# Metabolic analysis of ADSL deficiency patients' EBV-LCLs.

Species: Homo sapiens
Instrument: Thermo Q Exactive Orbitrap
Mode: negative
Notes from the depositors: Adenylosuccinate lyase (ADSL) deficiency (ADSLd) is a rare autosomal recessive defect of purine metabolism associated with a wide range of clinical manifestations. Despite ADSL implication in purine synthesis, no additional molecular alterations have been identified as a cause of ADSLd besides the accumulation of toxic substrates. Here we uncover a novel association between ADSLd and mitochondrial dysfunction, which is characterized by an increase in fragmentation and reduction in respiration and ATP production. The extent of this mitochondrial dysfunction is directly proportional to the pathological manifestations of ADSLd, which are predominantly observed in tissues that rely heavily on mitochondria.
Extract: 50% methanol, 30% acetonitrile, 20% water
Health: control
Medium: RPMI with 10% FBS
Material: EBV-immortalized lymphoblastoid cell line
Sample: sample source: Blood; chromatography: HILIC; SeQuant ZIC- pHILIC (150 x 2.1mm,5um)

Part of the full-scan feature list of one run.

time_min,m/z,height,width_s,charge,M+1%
11.66,145.014,1.6e7,9,1,5
11.66,101.025,4.5e6,10,1,6
11.66,115.077,1.8e6,71,-,-
11.66,102.056,1.2e6,103,-,-
11.66,215.033,1.1e6,13,1,8
11.68,606.075,1.8e7,10,1,19
11.68,302.534,2.5e6,9,2,19
11.68,628.058,1.6e6,11,1,21
11.70,210.029,1.3e6,9,1,7
11.70,89.025,1.2e6,18,-,-
11.70,121.030,1.1e6,90,-,-
11.74,91.022,1.8e6,27,-,-
11.74,87.045,1.3e6,6,-,-
11.74,84.009,1.2e6,13,1,4
11.76,89.025,1.2e6,4,-,-
11.79,90.971,9.9e5,23,-,-
11.83,89.025,1.1e6,6,-,-
11.87,87.045,1.3e6,8,-,-
11.89,347.040,2.0e6,10,1,12
11.89,333.060,9.3e5,11,1,11
11.91,96.970,4.1e7,5,-,-
11.91,94.981,6.1e6,10,-,-
11.91,93.035,3.4e6,29,-,-
11.91,191.020,2.2e6,5,-,-
11.91,200.986,1.1e6,6,-,-
11.93,78.959,6.4e6,4,-,-
11.93,140.012,6.1e6,10,1,3
11.93,196.895,4.4e6,6,-,-
11.95,133.014,9.1e6,4,-,-
11.98,93.035,3.6e6,10,-,-
11.98,237.989,1.9e6,8,-,-
11.98,96.966,1.5e6,7,-,-
11.98,118.952,1.4e6,9,-,-
12.00,115.004,1.8e6,5,-,-
12.00,87.045,1.3e6,15,-,-
12.04,128.035,2.1e6,6,-,-
12.04,194.937,1.5e6,37,-,-
12.06,96.970,3.4e8,9,1,0
12.06,194.954,1.4e6,40,-,-
12.08,133.014,9.5e7,11,1,4
12.08,78.959,2.6e7,14,-,-
12.10,115.004,7.0e6,10,1,4
12.10,412.883,4.4e6,43,-,-
12.10,96.979,2.1e6,13,-,-
12.10,230.991,1.8e6,11,-,-
12.12,426.023,6.2e6,24,1,12
12.12,414.847,3.1e6,49,-,-
12.12,128.035,2.8e6,13,1,5
12.12,89.025,1.5e6,58,-,-
12.12,198.918,1.4e6,53,-,-
12.14,194.946,2.0e8,44,-,-
12.14,176.936,7.8e7,44,-,-
12.14,292.924,5.3e7,40,1,1
12.14,390.901,9.2e6,38,-,-
12.14,512.823,4.0e6,48,-,-
12.14,196.951,3.4e6,44,-,-
12.14,488.878,2.7e6,35,-,-
12.14,178.940,1.2e6,40,-,-
12.14,586.855,1.1e6,34,-,-
12.16,96.970,3.5e8,9,1,0
12.16,93.035,3.3e6,18,-,-
12.21,78.959,2.4e7,16,-,-
12.21,314.906,5.1e6,49,-,-
12.21,158.925,2.0e6,43,-,-
12.21,96.966,2.0e6,11,-,-
12.23,74.025,2.3e6,20,-,-
12.25,174.947,1.0e7,59,-,-
12.25,254.914,9.1e6,53,-,-
12.25,334.880,4.4e6,49,-,-
12.25,510.860,1.4e6,43,-,-
12.27,236.903,1.8e6,50,-,-
12.29,101.061,2.6e6,30,-,-
12.29,128.035,2.0e6,32,-,-
12.29,445.054,1.5e6,9,1,14
12.29,96.961,1.3e6,8,-,-
12.31,96.979,1.6e6,5,-,-
12.31,96.960,1.6e6,8,-,-
12.33,610.801,1.2e6,47,-,-
12.35,87.045,1.5e6,25,-,-
12.40,168.991,1.8e6,13,-,-
12.42,96.970,2.8e8,6,-,-
12.42,74.025,2.4e6,13,-,-
12.44,93.035,3.2e6,4,1,9
12.46,96.970,2.8e8,4,-,-
12.46,216.928,7.0e6,54,-,-
12.50,565.049,1.3e7,10,1,18
12.50,96.960,1.4e6,15,-,-
12.50,282.021,1.0e6,10,-,-
12.52,143.108,1.1e6,71,-,-
12.54,101.061,2.4e6,30,-,-
12.54,91.022,1.9e6,25,-,-
12.56,96.970,2.5e8,5,-,-
12.56,78.959,1.8e7,14,-,-
12.56,93.035,3.5e6,118,-,-
12.56,98.974,2.4e6,22,-,-
12.61,96.966,1.6e6,6,-,-
12.61,136.962,1.1e6,47,-,-
12.63,84.009,1.2e6,62,-,-
12.63,96.979,1.1e6,10,-,-
12.67,96.967,1.4e6,24,-,-
12.71,96.973,1.4e6,17,-,-
12.71,136.962,1.0e6,29,-,-
12.73,168.981,1.2e6,10,-,-
12.75,96.970,1.5e8,6,-,-
12.80,74.025,2.3e6,9,-,-
12.84,128.035,1.1e6,8,-,-
12.90,96.970,1.2e8,13,-,-
12.90,115.077,1.7e6,6,-,-
12.90,89.025,1.3e6,10,-,-
12.92,402.995,2.7e6,14,1,10
12.92,74.025,1.8e6,6,-,-
12.94,184.986,1.7e6,26,1,5
12.98,128.035,1.0e6,66,-,-
13.01,78.959,8.2e6,24,-,-
13.01,96.961,7.8e6,6,-,-
13.01,100.986,2.0e6,19,1,2
13.01,84.009,1.2e6,5,1,3
13.05,138.971,1.2e6,9,-,-
13.07,91.022,1.7e6,14,-,-
13.07,115.077,1.7e6,14,-,-
13.11,96.970,6.8e7,7,-,-
13.11,505.989,1.3e7,16,1,11
13.11,200.986,2.3e6,43,-,-
13.11,87.045,1.3e6,12,-,-
13.13,196.895,5.1e6,52,-,-
13.13,426.023,1.2e6,16,1,12
13.13,371.539,9.4e5,10,2,26
13.15,96.960,1.4e7,9,-,-
13.15,90.971,1.3e6,31,-,-
13.15,84.009,1.2e6,6,-,-
13.17,527.956,9.5e5,21,-,-
13.21,96.970,4.3e7,10,-,-
13.21,96.960,1.7e7,5,-,-
13.24,194.937,4.3e6,29,-,-
13.24,194.928,1.6e6,8,-,-
13.26,96.960,1.7e7,8,-,-
13.28,173.009,8.3e6,11,1,7
13.28,129.019,3.4e6,11,1,5
13.28,143.108,1.1e6,16,-,-
13.30,89.025,1.2e6,9,-,-
13.34,87.045,1.4e6,18,-,-
13.42,96.970,2.3e7,6,-,-
13.44,84.009,1.1e6,21,-,-
13.57,78.959,1.4e6,19,-,-
13.59,101.061,2.3e6,291,-,-
13.61,84.009,1.1e6,13,-,-
13.63,89.025,1.2e6,20,1,5
13.63,143.108,1.1e6,38,-,-
13.68,87.045,1.2e6,18,-,-
13.70,191.020,4.8e7,28,1,7
13.70,96.970,1.6e7,33,-,-
13.72,111.009,1.8e6,19,1,7
13.74,74.025,1.5e6,6,-,-
13.78,482.962,2.7e6,19,1,10
13.85,91.022,1.7e6,44,-,-
13.87,90.972,1.3e6,5,-,-
13.87,102.056,9.4e5,34,-,-
13.91,78.959,1.1e6,11,-,-
13.95,74.025,1.5e6,38,-,-
13.95,89.025,1.2e6,37,-,-
13.95,84.009,1.1e6,8,-,-
13.97,115.077,1.7e6,305,-,-
13.97,90.971,1.4e6,15,-,-
14.06,87.045,1.2e6,29,-,-
14.12,84.009,1.1e6,33,-,-
14.14,94.981,5.5e6,17,-,-
14.33,94.981,5.5e6,10,-,-
14.35,143.108,1.0e6,13,-,-
14.46,94.981,5.7e6,6,-,-
14.46,93.035,3.1e6,12,-,-
14.50,96.970,7.5e6,5,-,-
14.50,143.108,9.7e5,9,-,-
14.53,91.022,1.7e6,37,-,-
14.63,94.981,5.9e6,17,-,-
14.63,84.009,1.0e6,12,-,-
14.72,90.971,1.6e6,38,-,-
14.76,96.970,7.0e6,6,-,-
14.76,91.022,1.7e6,18,-,-
14.76,134.895,1.5e6,5,-,-
14.83,94.981,5.7e6,5,-,-
14.83,93.035,3.2e6,22,-,-
14.83,87.045,1.2e6,6,-,-
14.83,143.108,9.8e5,15,-,-
14.85,84.009,9.9e5,18,-,-
14.93,143.108,9.3e5,15,-,-
14.95,91.022,1.7e6,13,-,-
14.98,87.045,1.2e6,14,-,-
15.02,93.035,2.9e6,8,-,-
15.10,94.981,6.0e6,19,-,-
15.19,93.035,3.1e6,19,-,-
15.25,94.981,5.6e6,8,-,-
15.30,87.045,1.1e6,8,-,-
15.30,74.025,9.9e5,15,-,-
15.32,84.009,1.0e6,23,-,-
15.38,87.045,1.1e6,8,-,-
15.55,116.929,9.6e6,5,-,-
15.55,194.906,7.9e6,5,-,-
15.55,90.971,2.0e6,63,-,-
15.55,123.947,1.3e6,5,-,-
15.55,195.906,1.3e6,6,-,-
